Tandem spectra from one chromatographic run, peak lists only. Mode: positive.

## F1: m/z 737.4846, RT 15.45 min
mzs = np.array([226.9493, 388.8644, 244.1634, 599.8766, 301.1260, 585.9190, 264.9272, 734.9698, 85.9923, 383.0576, 445.3265, 461.1985, 111.0914, 447.9682])
intensities = np.array([999, 793, 752, 739, 670, 670, 657, 657, 643, 615, 615, 615, 588, 588])

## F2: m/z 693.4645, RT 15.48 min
mzs = np.array([693.4691, 348.3578, 311.2573, 325.0598, 337.2145, 579.2606, 600.5026, 301.2228, 309.8542, 329.8429, 552.5049, 624.8522, 691.4557, 312.8853])
intensities = np.array([999, 136, 117, 105, 95, 91, 89, 87, 87, 84, 84, 84, 82, 80])

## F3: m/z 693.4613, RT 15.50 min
mzs = np.array([668.3674, 689.9763, 178.0424, 214.1050, 301.1467, 305.8694, 623.4398, 673.7245, 629.9521, 299.2465, 400.4216, 609.7496, 651.1440, 656.2686])
intensities = np.array([999, 793, 778, 734, 720, 720, 705, 705, 676, 646, 646, 646, 646, 646])

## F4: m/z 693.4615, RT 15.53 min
mzs = np.array([352.2881, 297.8812, 691.8337, 650.9766, 459.0862, 640.5270, 685.6282, 691.4620, 321.1493, 369.1697, 674.1845, 672.5008, 158.9644, 217.0831])
intensities = np.array([999, 980, 960, 901, 882, 882, 843, 803, 744, 744, 744, 725, 705, 705])

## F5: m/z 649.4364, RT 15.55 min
mzs = np.array([309.2017, 538.9481, 308.8531, 610.4481, 379.9245, 437.2072, 125.1305, 194.1149, 620.6750, 391.0342, 516.1057, 226.9450, 530.9335, 470.1508])
intensities = np.array([999, 908, 890, 854, 835, 835, 817, 817, 817, 799, 799, 763, 745, 726])

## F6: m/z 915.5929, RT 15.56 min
mzs = np.array([894.0013, 226.9529, 761.2584, 763.2037, 367.2068, 314.0447, 194.1149, 660.8199, 701.8694, 587.5585, 849.7097, 673.4201, 782.2084, 812.7787])
intensities = np.array([999, 928, 928, 892, 874, 821, 785, 767, 767, 749, 749, 732, 732, 678])

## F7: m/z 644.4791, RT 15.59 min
mzs = np.array([628.4782, 349.1718, 455.2221, 627.4675, 340.3724, 317.2235, 436.9116, 408.2983, 491.2576, 257.2441, 430.9164, 544.2980, 577.7764, 164.9087])
intensities = np.array([999, 677, 655, 612, 601, 537, 526, 516, 505, 483, 483, 483, 483, 473])

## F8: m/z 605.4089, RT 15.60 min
mzs = np.array([605.4167, 572.2301, 173.0687, 279.8492, 473.1242, 265.9647, 432.9761, 349.1717, 485.2978, 603.3798, 401.9204, 525.9320, 128.9463, 263.1740])
intensities = np.array([999, 85, 77, 71, 70, 60, 58, 57, 57, 55, 53, 53, 51, 51])

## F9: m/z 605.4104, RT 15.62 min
mzs = np.array([285.8073, 453.1221, 199.0934, 363.9222, 401.8485, 405.0749, 603.4934, 264.9367, 279.1371, 359.7080, 394.8767, 401.9363, 393.3238, 595.5454])
intensities = np.array([999, 911, 876, 876, 876, 876, 806, 788, 788, 788, 788, 788, 736, 736])

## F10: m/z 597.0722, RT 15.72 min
mzs = np.array([226.9529, 595.3864, 560.2710, 523.8844, 543.4946, 310.1974, 564.3536, 351.0075, 501.4427, 517.0596, 595.3317, 252.8764, 265.9679, 346.7879])
intensities = np.array([999, 834, 635, 576, 576, 564, 552, 529, 529, 517, 517, 505, 493, 493])

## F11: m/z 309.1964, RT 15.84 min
mzs = np.array([155.0241, 240.1740, 284.2890, 307.1632, 248.2359, 298.1286, 169.2023, 242.9396, 193.1953])
intensities = np.array([999, 888, 870, 851, 777, 777, 758, 721, 666])

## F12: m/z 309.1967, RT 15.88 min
mzs = np.array([307.1844, 111.0453, 240.8655, 149.0224, 167.0396, 170.1123, 164.1097, 226.9344, 185.8114, 107.9442, 158.9644, 176.9686, 209.8597, 266.2897])
intensities = np.array([999, 508, 482, 422, 422, 422, 413, 413, 387, 379, 379, 379, 379, 379])

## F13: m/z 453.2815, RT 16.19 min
mzs = np.array([173.0748, 449.2960, 317.8973, 442.8098, 210.1131, 320.8604, 351.2059, 225.9878, 338.1909, 450.3203, 89.0647, 435.3859, 344.1208, 404.4824])
intensities = np.array([999, 815, 768, 753, 738, 707, 707, 661, 661, 645, 630, 630, 600, 600])

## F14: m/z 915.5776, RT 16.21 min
mzs = np.array([430.8997, 789.9703, 597.4464, 461.9821, 264.9336, 816.3342, 912.5927, 913.6152, 427.8600, 783.8509, 158.9618, 600.7396, 253.8745, 226.9429])
intensities = np.array([999, 999, 956, 893, 850, 850, 850, 850, 808, 808, 787, 765, 744, 723])

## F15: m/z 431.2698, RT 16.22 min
mzs = np.array([226.9519, 158.9642, 81.0308, 179.0662, 420.7709, 282.1546, 188.0917, 253.2182, 398.2495, 329.6920, 428.2262, 208.9090, 338.2602, 393.2249])
intensities = np.array([999, 330, 257, 253, 232, 228, 224, 224, 224, 216, 216, 212, 212, 188])

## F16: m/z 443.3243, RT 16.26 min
mzs = np.array([443.3303, 409.2606, 441.2978, 441.3700, 409.7681, 338.2201, 191.1395, 372.9268, 410.7591, 273.0486, 414.8840, 415.2126, 401.9323, 198.9558])
intensities = np.array([999, 128, 127, 80, 76, 72, 65, 64, 64, 61, 60, 59, 57, 56])

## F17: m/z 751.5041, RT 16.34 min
mzs = np.array([463.3901, 445.4435, 609.5621, 164.0100, 749.5939, 493.6730, 526.8724, 57.9215, 226.9584, 748.6188, 355.2677, 740.5413, 683.9189, 748.5371])
intensities = np.array([999, 965, 864, 796, 762, 745, 678, 661, 661, 661, 643, 643, 627, 627])

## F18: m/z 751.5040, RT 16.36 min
mzs = np.array([751.5143, 749.4304, 338.3077, 670.4007, 688.4966, 416.9092, 410.7265, 748.5969, 252.8797, 132.9846, 183.0621, 265.0240, 369.9077, 430.9075])
intensities = np.array([999, 53, 35, 35, 35, 35, 34, 32, 31, 29, 29, 29, 29, 29])

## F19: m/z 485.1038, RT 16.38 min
mzs = np.array([482.3098, 452.2709, 483.2966, 387.3663, 226.9522, 337.1265, 355.9134, 267.8051, 391.2188, 345.6732, 343.3347, 374.1771, 392.4402, 445.3118])
intensities = np.array([999, 670, 658, 634, 609, 609, 597, 561, 561, 548, 536, 536, 536, 536])

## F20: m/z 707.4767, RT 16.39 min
mzs = np.array([666.4646, 574.2698, 320.8638, 255.2495, 539.8351, 252.8796, 197.9716, 671.4839, 226.9552, 676.2270, 414.8030, 595.4775, 319.3397, 361.4016])
intensities = np.array([999, 958, 938, 917, 917, 897, 877, 877, 856, 856, 816, 816, 795, 795])

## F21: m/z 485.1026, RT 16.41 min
mzs = np.array([482.4308, 221.0808, 482.7886, 192.1813, 203.0562, 481.8117, 452.1781, 452.2924, 130.1017, 247.9317, 402.9428, 483.2849, 441.1195, 359.2257])
intensities = np.array([999, 828, 828, 814, 785, 785, 728, 728, 699, 699, 699, 699, 685, 671])

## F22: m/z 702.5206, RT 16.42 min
mzs = np.array([226.9493, 431.9017, 235.1694, 430.9266, 133.0789, 310.2082, 397.2537, 294.9484, 337.9276, 699.0403, 117.0862, 196.0636, 364.9598, 175.0936])
intensities = np.array([999, 728, 644, 551, 542, 542, 542, 532, 486, 429, 420, 411, 411, 364])

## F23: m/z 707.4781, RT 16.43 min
mzs = np.array([226.9479, 293.1322, 158.9619, 704.5452, 362.9240, 629.3829, 554.2480, 591.0469, 705.4843, 498.8659, 642.4024, 164.0714, 441.3035, 575.4967])
intensities = np.array([999, 820, 778, 684, 641, 631, 610, 599, 578, 568, 557, 536, 526, 515])

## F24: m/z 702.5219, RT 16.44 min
mzs = np.array([226.9500, 133.0875, 702.5241, 566.8985, 121.1001, 576.8679, 207.0062, 316.3026, 362.9344, 336.8674, 633.0984, 361.1787, 607.1820, 663.5753])
intensities = np.array([999, 426, 352, 317, 248, 248, 221, 213, 213, 209, 204, 191, 191, 191])

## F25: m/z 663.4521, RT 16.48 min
mzs = np.array([226.9529, 158.9667, 525.3932, 659.6835, 615.0685, 660.4454, 355.2751, 315.1668, 227.9637, 355.8869, 265.9578, 579.4371, 259.1276, 563.5924])
intensities = np.array([999, 874, 799, 799, 724, 700, 674, 662, 649, 649, 637, 612, 599, 599])

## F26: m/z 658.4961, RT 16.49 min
mzs = np.array([226.9496, 459.2947, 655.4344, 230.9334, 494.3322, 158.9717, 189.0538, 541.5426, 642.4847, 654.4234, 387.2446, 375.2826, 422.8516, 638.4224])
intensities = np.array([999, 955, 955, 933, 868, 847, 847, 825, 825, 825, 803, 782, 782, 782])

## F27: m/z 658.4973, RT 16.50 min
mzs = np.array([658.5067, 641.4824, 279.1037, 420.8566, 439.1938, 656.5534, 592.3775, 454.8394, 654.8511, 198.9810, 270.8853, 158.9591, 487.0881, 643.4664])
intensities = np.array([999, 377, 240, 235, 225, 220, 215, 206, 206, 201, 196, 191, 191, 191])

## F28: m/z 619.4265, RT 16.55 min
mzs = np.array([216.1515, 313.3218, 567.0998, 611.8992, 599.4769, 528.9400, 610.0936, 613.5892, 405.6802, 499.5016, 602.6292, 211.1289, 216.9247, 379.2262])
intensities = np.array([999, 917, 917, 917, 900, 884, 884, 884, 852, 852, 852, 835, 835, 835])

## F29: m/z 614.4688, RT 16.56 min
mzs = np.array([614.4771, 271.2559, 598.4323, 428.0207, 605.8779, 311.2010, 598.4710, 313.2901, 594.5455, 226.9547, 513.2832, 216.9100, 374.2963, 457.2925])
intensities = np.array([999, 266, 262, 213, 205, 201, 201, 188, 188, 184, 184, 180, 180, 176])

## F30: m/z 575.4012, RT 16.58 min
mzs = np.array([226.9496, 258.2382, 573.3046, 573.4149, 400.0160, 435.2536, 388.2293, 537.3446, 550.9733, 572.4883, 314.2284, 452.8603, 306.9011, 566.5508])
intensities = np.array([999, 579, 545, 545, 522, 522, 511, 511, 488, 488, 477, 477, 466, 466])

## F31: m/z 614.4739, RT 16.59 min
mzs = np.array([597.4453, 409.1559, 133.0836, 245.3033, 301.6965, 230.2207, 576.8876, 609.4359, 313.2906, 612.4122, 217.1068, 455.9236, 254.1477, 598.4559])
intensities = np.array([999, 633, 475, 475, 466, 458, 416, 400, 391, 391, 350, 350, 341, 341])

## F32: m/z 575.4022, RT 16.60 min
mzs = np.array([573.3958, 569.6532, 263.1486, 527.3533, 378.2776, 494.2668, 523.9126, 555.4310, 564.2647, 158.9670, 495.6617, 484.6541, 226.9548, 266.1682])
intensities = np.array([999, 969, 861, 861, 830, 815, 815, 815, 815, 799, 799, 784, 769, 754])

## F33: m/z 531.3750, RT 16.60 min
mzs = np.array([258.9167, 159.0624, 291.1185, 517.3229, 281.2632, 465.0679, 529.3420, 373.2041, 526.0697, 222.1417, 488.3902, 510.5598, 115.8940, 301.2055])
intensities = np.array([999, 981, 890, 872, 836, 836, 817, 744, 744, 672, 654, 654, 636, 618])

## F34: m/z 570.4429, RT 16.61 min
mzs = np.array([554.4504, 553.4197, 509.4264, 492.3129, 525.1069, 530.8603, 271.2726, 504.2286, 334.3152, 362.9328, 371.2332, 434.8923, 177.1116, 387.6568])
intensities = np.array([999, 759, 557, 528, 500, 490, 480, 461, 451, 451, 432, 413, 375, 375])

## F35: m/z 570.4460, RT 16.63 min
mzs = np.array([553.4265, 275.2237, 421.3676, 427.3044, 327.2128, 533.3069, 301.1536, 175.0724, 315.2873, 423.2859, 133.0881, 555.4329, 539.5163, 226.9541])
intensities = np.array([999, 294, 294, 294, 288, 288, 282, 276, 276, 276, 270, 270, 263, 257])

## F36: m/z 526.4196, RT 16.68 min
mzs = np.array([509.4086, 271.2644, 510.3995, 261.1151, 265.1776, 133.0835, 311.2889, 327.2005, 221.1549, 491.4034, 226.9460, 368.2106, 239.1511, 418.0202])
intensities = np.array([999, 415, 288, 255, 243, 201, 193, 189, 181, 181, 177, 173, 169, 169])

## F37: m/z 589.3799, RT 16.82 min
mzs = np.array([311.2496, 482.4733, 389.8495, 333.2744, 269.8216, 304.1726, 554.3688, 173.0738, 481.3285, 587.4005, 494.7613, 430.8826, 531.7949, 302.1141])
intensities = np.array([999, 699, 671, 656, 642, 628, 628, 614, 614, 614, 599, 585, 585, 571])

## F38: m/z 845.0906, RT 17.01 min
mzs = np.array([807.9833, 427.2761, 575.1671, 740.3432, 265.9713, 395.3873, 842.7034, 510.8420, 583.8780, 336.8015, 408.2500, 439.2527, 571.5355, 808.0285])
intensities = np.array([999, 891, 799, 768, 738, 738, 722, 707, 707, 692, 692, 676, 661, 646])

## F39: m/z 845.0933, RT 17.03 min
mzs = np.array([226.9501, 808.0020, 799.1551, 201.0136, 361.2090, 606.3682, 776.4962, 429.2736, 710.8356, 711.8230, 349.9869, 558.8121, 362.9023, 817.5464])
intensities = np.array([999, 808, 530, 460, 460, 443, 443, 434, 408, 408, 400, 400, 391, 382])

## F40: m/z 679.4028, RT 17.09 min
mzs = np.array([677.4457, 161.1322, 288.7928, 349.2085, 226.9625, 306.1720, 677.8267, 297.3074, 541.9780, 441.3070, 508.4509, 377.2052, 538.1711, 541.8992])
intensities = np.array([999, 722, 624, 624, 611, 611, 611, 597, 597, 569, 569, 555, 555, 555])

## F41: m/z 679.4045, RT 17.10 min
mzs = np.array([679.4143, 677.4103, 675.4705, 627.6301, 642.7339, 677.4214, 219.1668, 430.9135, 389.3504, 361.9500, 238.1942, 270.9735, 472.9084, 298.0558])
intensities = np.array([999, 56, 49, 36, 34, 33, 32, 32, 31, 30, 29, 29, 29, 27])

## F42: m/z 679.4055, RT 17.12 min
mzs = np.array([679.4144, 677.3987, 677.4509, 593.3514, 404.9131, 651.8950, 197.9827, 147.1177, 175.1301, 226.9520, 263.1157, 533.8441, 232.9765, 267.1180])
intensities = np.array([999, 62, 26, 19, 18, 17, 17, 16, 16, 16, 16, 16, 15, 15])

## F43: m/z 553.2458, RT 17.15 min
mzs = np.array([553.2534, 527.9991, 551.3246, 214.1573, 469.0892, 551.6172, 535.5612, 473.9818, 549.7816, 261.1437, 265.9615, 419.1808, 419.2781, 149.0482])
intensities = np.array([999, 35, 28, 28, 28, 27, 26, 26, 26, 26, 25, 25, 25, 23])

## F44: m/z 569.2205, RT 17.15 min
mzs = np.array([362.9164, 362.9264, 295.1460, 188.9390, 518.8580, 482.3338, 466.6653, 510.3155, 212.1609, 158.9642, 382.6679, 430.9243, 227.9668, 562.8038])
intensities = np.array([999, 518, 490, 481, 426, 416, 407, 388, 370, 361, 361, 361, 333, 324])

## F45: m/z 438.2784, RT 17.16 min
mzs = np.array([189.0430, 436.4383, 189.0867, 141.1561, 315.3119, 428.2799, 48.0538, 131.0636, 315.1564, 299.3049, 339.3391, 112.1196, 435.1490, 422.3485])
intensities = np.array([999, 978, 958, 938, 856, 856, 836, 836, 836, 816, 816, 795, 795, 774])

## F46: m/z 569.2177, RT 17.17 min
mzs = np.array([362.9272, 258.0394, 174.9486, 420.8690, 226.9616, 265.9582, 392.0380, 441.8802, 461.7551, 298.7369, 409.3121, 158.9609, 240.1368, 430.9284])
intensities = np.array([999, 452, 426, 417, 408, 391, 382, 382, 382, 365, 365, 348, 339, 339])

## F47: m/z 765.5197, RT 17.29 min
mzs = np.array([765.5292, 226.9478, 498.9068, 344.8777, 711.5882, 603.6061, 343.1574, 393.1657, 398.7461, 627.1420, 276.9332, 185.1524, 762.5096, 430.9009])
intensities = np.array([999, 96, 82, 80, 72, 71, 68, 68, 65, 65, 64, 60, 59, 58])

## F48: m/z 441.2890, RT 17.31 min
mzs = np.array([421.3542, 371.1693, 424.7782, 419.5028, 259.9040, 439.2917, 424.0524, 226.9506, 439.7631, 242.8435, 415.4442, 438.2372, 163.1169, 390.2003])
intensities = np.array([999, 784, 548, 537, 527, 527, 494, 483, 483, 473, 430, 430, 419, 419])

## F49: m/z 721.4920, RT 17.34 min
mzs = np.array([719.4623, 265.9700, 611.3978, 653.8445, 582.8835, 675.3795, 719.5226, 186.1074, 379.2577, 495.8257, 587.9690, 215.1404, 620.4077, 226.9515])
intensities = np.array([999, 656, 635, 583, 562, 562, 562, 541, 541, 531, 531, 520, 520, 500])

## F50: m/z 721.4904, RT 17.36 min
mzs = np.array([719.4758, 226.9532, 447.9098, 362.9244, 185.0795, 264.9109, 272.1844, 706.0883, 301.1511, 336.9297, 640.4965, 287.1954, 582.8706, 707.4059])
intensities = np.array([999, 809, 809, 773, 702, 690, 690, 678, 654, 631, 547, 535, 535, 535])

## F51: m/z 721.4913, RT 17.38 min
mzs = np.array([719.4725, 441.2917, 719.4487, 366.7906, 226.9461, 265.9678, 367.2176, 546.7985, 433.9331, 583.9013, 577.6895, 264.9236, 98.0430, 581.5710])
intensities = np.array([999, 813, 697, 651, 627, 569, 569, 569, 546, 546, 534, 523, 511, 500])

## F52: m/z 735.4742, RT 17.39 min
mzs = np.array([735.4843, 591.5318, 184.0748, 592.5361, 227.9517, 437.2730, 392.9211, 157.1200, 336.9691, 413.6684, 515.8154, 593.5350, 689.4579, 731.4872])
intensities = np.array([999, 173, 166, 135, 98, 94, 90, 88, 88, 87, 83, 83, 81, 81])

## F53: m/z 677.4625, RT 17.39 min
mzs = np.array([430.9158, 261.1049, 393.2881, 457.3217, 268.9625, 633.3830, 472.8907, 224.8490, 632.4016, 525.1240, 405.9203, 673.4138, 301.1532, 537.4650])
intensities = np.array([999, 536, 536, 505, 494, 484, 474, 443, 443, 433, 422, 422, 412, 412])

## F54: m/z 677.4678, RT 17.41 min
mzs = np.array([200.9512, 675.4151, 540.3577, 467.3492, 294.9408, 437.5312, 475.4605, 226.9492, 430.9077, 511.6787, 648.8143, 385.1755, 523.1011, 554.1255])
intensities = np.array([999, 945, 565, 543, 532, 532, 532, 500, 489, 489, 478, 467, 456, 456])

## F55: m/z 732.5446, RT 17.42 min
mzs = np.array([730.5306, 591.5323, 729.5269, 158.9682, 592.5220, 148.1238, 184.0697, 242.9288, 632.8374, 365.1496, 711.4186, 650.9048, 101.1056, 430.8664])
intensities = np.array([999, 799, 617, 582, 513, 495, 478, 478, 469, 460, 460, 452, 443, 417])

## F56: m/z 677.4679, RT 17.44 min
mzs = np.array([158.9744, 123.1148, 238.1148, 627.4866, 674.3409, 389.2805, 208.8890, 215.1431, 226.9433, 438.4396, 491.3413, 301.1294, 370.9232, 393.2490])
intensities = np.array([999, 638, 624, 624, 624, 597, 583, 569, 569, 569, 569, 555, 555, 555])

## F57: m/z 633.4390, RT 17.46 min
mzs = np.array([226.9478, 158.9636, 498.8937, 430.9234, 431.9003, 631.4240, 516.2005, 362.9231, 497.8128, 324.2278, 629.9124, 430.8214, 498.1460, 90.9835])
intensities = np.array([999, 597, 503, 489, 362, 349, 342, 315, 308, 302, 302, 288, 288, 275])

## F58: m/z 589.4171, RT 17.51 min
mzs = np.array([173.0786, 271.9286, 320.8713, 197.9719, 577.7050, 463.3139, 570.4277, 109.0597, 233.1684, 524.8560, 385.1800, 231.1971, 455.2861, 128.9510])
intensities = np.array([999, 804, 714, 571, 571, 558, 558, 545, 545, 545, 519, 506, 506, 493])

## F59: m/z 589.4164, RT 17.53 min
mzs = np.array([589.4244, 173.0767, 587.0323, 129.9917, 152.8385, 302.2010, 459.9906, 429.8178, 210.0470, 541.6588, 555.3400, 437.3400, 587.6250, 443.2580])
intensities = np.array([999, 159, 40, 35, 34, 31, 30, 29, 28, 28, 28, 27, 27, 26])

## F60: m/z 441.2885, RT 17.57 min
mzs = np.array([371.1606, 438.4883, 175.0355, 439.3617, 384.3168, 377.3224, 337.1375, 302.1664, 377.2133, 438.2937, 372.1700, 82.0679, 420.3875, 421.3348])
intensities = np.array([999, 887, 862, 837, 786, 774, 737, 699, 699, 699, 649, 637, 624, 612])

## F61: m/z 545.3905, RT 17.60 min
mzs = np.array([514.2841, 403.8737, 541.9872, 542.7382, 511.8136, 271.0458, 382.7222, 543.2901, 418.9070, 520.9816, 396.8842, 102.1268, 205.0936, 407.7429])
intensities = np.array([999, 951, 888, 888, 856, 841, 841, 809, 793, 793, 777, 761, 746, 746])

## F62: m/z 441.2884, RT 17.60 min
mzs = np.array([441.2910, 392.8816, 371.1637, 376.7801, 439.5234, 439.2873, 399.1794, 238.0408, 377.7427, 115.0404, 309.3074, 206.0848, 226.9521, 376.3129])
intensities = np.array([999, 99, 81, 81, 73, 71, 70, 67, 67, 62, 60, 57, 57, 52])

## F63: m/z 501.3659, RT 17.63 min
mzs = np.array([499.3721, 226.9473, 487.3783, 460.9898, 430.9053, 467.2761, 334.9409, 426.2516, 309.1956, 295.2622, 303.1635, 498.7721, 298.9124, 62.9240])
intensities = np.array([999, 917, 693, 670, 634, 588, 541, 517, 505, 482, 482, 470, 458, 446])

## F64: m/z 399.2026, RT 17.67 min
mzs = np.array([357.1422, 156.1461, 397.3213, 67.0472, 317.7197, 221.1398, 165.0901, 265.9549, 292.0288, 226.9478, 396.4325, 283.2657, 321.3238])
intensities = np.array([999, 978, 978, 957, 957, 915, 895, 895, 832, 811, 770, 749, 729])

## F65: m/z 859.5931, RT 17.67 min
mzs = np.array([441.2948, 442.3021, 600.8807, 362.1511, 173.0765, 820.2167, 382.2747, 226.9457, 568.2707, 317.1594, 461.2548, 315.1513, 508.0428, 604.8729])
intensities = np.array([999, 194, 110, 103, 98, 91, 86, 82, 82, 79, 79, 77, 77, 75])

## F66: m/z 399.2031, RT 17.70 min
mzs = np.array([226.9446, 371.3371, 195.1810, 381.1587, 173.0765, 152.0693, 181.0025, 263.1191, 384.8319, 363.2087, 396.3454, 156.1362, 397.2886])
intensities = np.array([999, 879, 827, 792, 758, 740, 706, 672, 672, 620, 620, 603, 517])

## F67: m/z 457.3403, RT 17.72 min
mzs = np.array([455.3096, 291.8589, 299.2842, 129.9813, 196.0691, 420.8323, 270.1358, 376.2242, 273.2262, 415.2773, 355.0164, 455.1878, 319.1903, 455.2668])
intensities = np.array([999, 428, 428, 397, 397, 381, 373, 365, 349, 325, 309, 309, 285, 214])

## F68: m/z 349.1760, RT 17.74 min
mzs = np.array([282.9309, 133.0903, 224.8910, 184.8818, 167.1089, 200.7990, 308.2165, 306.2732, 267.8312, 210.9054])
intensities = np.array([999, 796, 702, 688, 607, 607, 553, 540, 486, 459])

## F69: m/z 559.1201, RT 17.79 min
mzs = np.array([544.9286, 556.3235, 479.1039, 555.8881, 504.1601, 491.1331, 553.3709, 284.9092, 341.1837, 510.0721, 322.7307, 516.5884, 181.0317, 555.3157])
intensities = np.array([999, 822, 806, 774, 741, 726, 709, 693, 693, 677, 661, 661, 645, 628])

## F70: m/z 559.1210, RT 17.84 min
mzs = np.array([226.9371, 556.8621, 297.0810, 283.0145, 541.2972, 556.3356, 148.9850, 402.2155, 556.2453, 537.4605, 526.3107, 557.3699, 455.0687, 420.8893])
intensities = np.array([999, 983, 883, 866, 866, 866, 849, 849, 849, 799, 766, 766, 749, 733])

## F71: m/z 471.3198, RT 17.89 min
mzs = np.array([471.3260, 265.9608, 290.0901, 170.1381, 315.1212, 330.9534, 440.4507, 308.0524, 469.3097, 419.1682, 428.8199, 181.9625, 469.2461, 469.5077])
intensities = np.array([999, 160, 124, 108, 95, 86, 81, 79, 79, 68, 68, 66, 66, 65])

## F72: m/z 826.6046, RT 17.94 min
mzs = np.array([408.3085, 221.1730, 250.1768, 441.2906, 266.1716, 409.3105, 406.2866, 178.1187, 442.3056, 236.1623, 222.1756, 220.1669, 206.1472, 251.1812])
intensities = np.array([999, 909, 821, 549, 332, 312, 217, 192, 187, 185, 181, 152, 136, 129])

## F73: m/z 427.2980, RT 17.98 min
mzs = np.array([427.3028, 413.6770, 226.9533, 333.2676, 158.9618, 369.1467, 153.0109, 424.2903, 390.4048, 177.1327, 249.8975, 130.1561, 366.1242, 415.3871])
intensities = np.array([999, 70, 68, 65, 61, 60, 58, 57, 55, 54, 54, 52, 50, 49])

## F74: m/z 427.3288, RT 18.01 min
mzs = np.array([357.1364, 425.3194, 204.8497, 90.9701, 340.0576, 386.9825, 374.1964, 249.9037, 226.9489, 175.1435, 176.1538, 424.7572, 171.9733, 176.9843])
intensities = np.array([999, 951, 710, 626, 626, 626, 602, 590, 566, 554, 530, 518, 506, 506])

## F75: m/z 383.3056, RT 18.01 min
mzs = np.array([123.1169, 322.8278, 191.1974, 259.1374, 230.1660, 373.1806, 148.0270, 168.9899, 349.2721, 241.2145, 301.1431, 254.9666, 159.1274, 367.3324])
intensities = np.array([999, 769, 704, 653, 640, 640, 615, 589, 551, 525, 512, 487, 474, 461])

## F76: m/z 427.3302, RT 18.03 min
mzs = np.array([427.3348, 229.2399, 425.2950, 116.0826, 425.7425, 410.3923, 201.2393, 97.1033, 201.7875, 233.0102, 379.3077, 265.1443, 362.3863, 371.1664])
intensities = np.array([999, 68, 56, 54, 54, 53, 48, 44, 44, 44, 44, 43, 43, 43])

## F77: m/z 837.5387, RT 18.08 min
mzs = np.array([248.8318, 186.1315, 800.6965, 226.9555, 697.2042, 265.9484, 751.9992, 146.9127, 441.3124, 685.5493, 709.8586, 786.5609, 487.3694, 717.2222])
intensities = np.array([999, 938, 923, 848, 772, 742, 696, 666, 666, 666, 666, 666, 651, 651])

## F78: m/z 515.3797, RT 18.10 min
mzs = np.array([513.3148, 243.9426, 513.3488, 210.9972, 406.4102, 275.1280, 298.9746, 477.3018, 342.1447, 341.2285, 182.8308, 456.2929, 477.2681, 215.1431])
intensities = np.array([999, 737, 737, 722, 722, 707, 707, 692, 676, 661, 630, 630, 630, 584])

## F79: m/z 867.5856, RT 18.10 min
mzs = np.array([455.2836, 441.2963, 801.3170, 158.9568, 377.6852, 453.3004, 793.3699, 808.7432, 824.7498, 441.3787, 493.2005, 524.0625, 250.1713, 331.2469])
intensities = np.array([999, 711, 431, 394, 386, 386, 386, 348, 348, 340, 340, 340, 333, 333])

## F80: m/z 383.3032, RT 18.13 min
mzs = np.array([302.3289, 323.1890, 297.8604, 304.0895, 242.0746, 252.1458, 381.2478, 311.2043, 331.2538, 360.2182, 343.1576, 376.4520, 173.0739, 294.9305])
intensities = np.array([999, 944, 925, 907, 833, 833, 833, 815, 815, 777, 759, 759, 740, 740])

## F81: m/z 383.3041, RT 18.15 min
mzs = np.array([381.2920, 381.1389, 304.3080, 341.1544, 211.1732, 381.3255, 301.2132, 344.1757, 365.1493, 376.8109, 370.2253, 338.3186, 313.1734])
intensities = np.array([999, 721, 696, 645, 620, 620, 557, 544, 519, 519, 506, 481, 468])

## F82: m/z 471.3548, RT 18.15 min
mzs = np.array([469.3187, 469.2802, 383.9886, 352.3136, 469.0746, 218.9106, 372.1888, 191.1779, 192.1037, 305.8167, 437.2978, 134.1762, 427.2742, 456.9811])
intensities = np.array([999, 634, 384, 352, 320, 314, 307, 295, 275, 269, 269, 256, 243, 237])

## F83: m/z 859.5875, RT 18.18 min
mzs = np.array([441.2960, 442.3026, 443.3017, 315.1544, 249.1773, 355.2190, 368.2140, 474.2852, 412.3257, 441.4243, 412.0873, 455.2600, 826.4706, 479.1437])
intensities = np.array([999, 453, 131, 122, 100, 88, 88, 88, 87, 87, 85, 83, 83, 79])

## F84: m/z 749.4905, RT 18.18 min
mzs = np.array([746.5551, 709.3763, 710.3888, 711.3680, 442.2820, 648.3633, 556.1141, 705.3690, 421.2407, 610.3785, 185.0659, 475.3087, 281.1859, 293.1490])
intensities = np.array([999, 986, 946, 879, 866, 692, 679, 653, 639, 639, 626, 626, 599, 599])

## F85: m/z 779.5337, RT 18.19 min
mzs = np.array([437.1819, 777.5779, 759.7045, 467.8229, 371.1039, 473.7914, 776.5714, 777.3962, 226.9484, 519.3344, 164.0076, 775.5245, 538.1533, 248.1981])
intensities = np.array([999, 987, 840, 828, 738, 670, 658, 658, 624, 601, 590, 590, 567, 533])

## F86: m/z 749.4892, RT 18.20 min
mzs = np.array([710.3939, 746.5712, 693.3413, 709.3730, 517.3359, 371.1724, 711.3734, 185.0903, 173.0740, 326.9968, 157.1052, 304.9789, 413.7538, 722.9858])
intensities = np.array([999, 716, 553, 425, 398, 385, 378, 371, 351, 351, 344, 344, 344, 344])

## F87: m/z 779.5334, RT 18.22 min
mzs = np.array([777.5115, 757.7251, 545.0967, 369.2192, 490.2960, 741.9847, 158.9655, 656.3243, 445.2818, 265.1409, 727.6680, 449.1313, 441.2997, 187.0723])
intensities = np.array([999, 834, 807, 794, 794, 794, 766, 752, 725, 711, 711, 698, 684, 656])

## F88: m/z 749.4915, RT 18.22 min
mzs = np.array([749.4992, 709.3796, 711.3896, 184.0689, 711.3540, 253.0885, 355.3053, 264.1598, 598.1713, 686.2793, 429.3144, 207.1464, 427.2466, 697.6617])
intensities = np.array([999, 160, 156, 84, 71, 69, 64, 63, 63, 61, 60, 59, 58, 55])

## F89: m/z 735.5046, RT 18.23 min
mzs = np.array([591.5333, 732.5591, 733.5279, 184.0750, 219.1789, 462.4398, 647.2033, 373.4420, 651.3926, 229.1494, 583.2526, 236.1347, 733.5845, 239.2278])
intensities = np.array([999, 901, 881, 637, 597, 578, 578, 529, 519, 509, 509, 480, 480, 470])

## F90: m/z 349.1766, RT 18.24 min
mzs = np.array([331.0581, 331.2549, 177.1192, 175.0407, 291.1552, 147.9567, 207.0088, 217.2412, 347.1994, 283.0781, 334.3132, 232.9826, 245.1344, 347.0917])
intensities = np.array([999, 999, 941, 845, 845, 826, 826, 826, 826, 787, 787, 768, 749, 730])

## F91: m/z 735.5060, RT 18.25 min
mzs = np.array([591.5367, 592.5379, 109.1031, 276.1124, 495.9177, 385.2223, 732.5569, 124.9968, 720.8728, 184.0735, 256.2743, 441.2991, 450.0976, 561.4633])
intensities = np.array([999, 999, 949, 882, 816, 799, 766, 749, 749, 733, 733, 716, 716, 716])

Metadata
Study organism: Microbial and fungal isolates from lichen
MS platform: maXis
Study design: Microbial isolates (bacteria, fungi, cyanobacteria) were cultured from a Peltigera hymenina lichen on different agar media and extracted for LC-MS/MS. The data were co-networked with lichen scrape spectra to assign molecules to producer microbes.
Material: agar culture extract
Project: Lichen isolates
